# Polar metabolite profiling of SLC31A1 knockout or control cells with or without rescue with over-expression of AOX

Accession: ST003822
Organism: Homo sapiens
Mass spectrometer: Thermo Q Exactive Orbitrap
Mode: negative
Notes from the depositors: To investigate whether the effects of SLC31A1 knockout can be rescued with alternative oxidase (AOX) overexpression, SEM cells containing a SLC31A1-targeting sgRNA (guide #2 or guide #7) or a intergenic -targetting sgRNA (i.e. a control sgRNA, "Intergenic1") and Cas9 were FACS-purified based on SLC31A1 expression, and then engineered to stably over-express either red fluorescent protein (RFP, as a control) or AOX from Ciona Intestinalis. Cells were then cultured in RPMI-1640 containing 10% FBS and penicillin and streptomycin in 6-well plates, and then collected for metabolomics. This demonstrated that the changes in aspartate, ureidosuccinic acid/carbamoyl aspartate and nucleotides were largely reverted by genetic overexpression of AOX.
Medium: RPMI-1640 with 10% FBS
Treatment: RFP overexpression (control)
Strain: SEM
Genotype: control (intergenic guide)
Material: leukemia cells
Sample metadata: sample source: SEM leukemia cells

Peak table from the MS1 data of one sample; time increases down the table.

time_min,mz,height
8.27,287.055,7.9e4
8.27,345.047,6.8e4
8.27,395.046,6.7e4
8.29,169.014,1.2e6
8.29,151.004,6.9e5
8.29,201.041,6.1e5
8.29,144.995,2.3e5
8.29,226.018,1.7e5
8.29,146.024,1.6e5
8.29,116.035,1.5e5
8.29,264.073,1.5e5
8.29,467.084,1.1e5
8.29,353.037,8.4e4
8.29,330.063,8.4e4
8.29,299.041,7.4e4
8.29,321.064,7.4e4
8.29,403.089,6.6e4
8.32,122.025,3.0e5
8.32,325.042,1.8e5
8.32,199.025,1.8e5
8.32,173.046,1.5e5
8.32,127.040,1.4e5
8.32,403.070,8.5e4
8.32,97.973,7.9e4
8.32,437.075,7.4e4
8.32,459.100,6.6e4
8.34,121.030,4.6e5
8.34,123.009,2.4e5
8.34,200.998,2.1e5
8.34,229.036,2.0e5
8.34,143.035,2.0e5
8.34,125.007,1.8e5
8.34,145.033,1.8e5
8.34,118.030,1.7e5
8.34,201.052,1.5e5
8.34,183.030,1.5e5
8.34,93.035,1.3e5
8.34,277.145,1.1e5
8.34,239.004,1.1e5
8.34,273.062,1.0e5
8.34,241.036,9.7e4
8.34,166.999,9.1e4
8.34,230.987,7.8e4
8.34,279.044,7.8e4
8.34,273.073,7.1e4
8.37,155.000,9.7e5
8.37,237.062,8.8e5
8.37,213.982,4.6e5
8.37,135.025,4.4e5
8.37,206.031,3.3e5
8.37,148.994,3.1e5
8.37,327.057,3.0e5
8.37,155.035,2.4e5
8.37,143.108,1.9e5
8.37,487.096,1.2e5
8.37,153.031,1.2e5
8.39,341.074,7.5e4
8.40,145.009,1.1e6
8.40,215.056,2.3e5
8.40,233.067,2.0e5
8.40,234.062,1.8e5
8.40,185.009,1.5e5
8.40,593.101,1.3e5
8.40,129.031,1.2e5
8.40,227.202,1.1e5
8.40,161.046,1.1e5
8.40,100.012,9.2e4
8.40,607.940,8.6e4
8.40,465.070,7.2e4
8.40,271.046,6.9e4
8.42,136.040,2.0e5
8.42,371.020,1.7e5
8.42,145.001,1.5e5
8.42,395.046,1.4e5
8.42,269.030,1.3e5
8.42,402.015,1.1e5
8.42,138.023,1.1e5
8.42,201.017,1.0e5
8.42,135.945,1.0e5
8.42,309.083,8.7e4
8.42,393.068,8.6e4
8.42,109.041,7.8e4
8.45,118.051,8.1e5
8.45,257.981,6.6e5
8.45,255.992,4.2e5
8.45,231.062,2.9e5
8.45,196.055,2.3e5
8.45,308.099,1.8e5
8.45,269.014,1.8e5
8.45,108.004,1.7e5
8.45,122.991,1.6e5
8.45,135.072,1.3e5
8.45,365.073,1.1e5
8.45,343.034,1.0e5
8.45,276.073,9.7e4
8.45,199.991,9.1e4
8.45,260.992,8.2e4
8.47,168.013,1.1e6
8.47,336.063,9.6e5
8.47,291.072,9.1e5
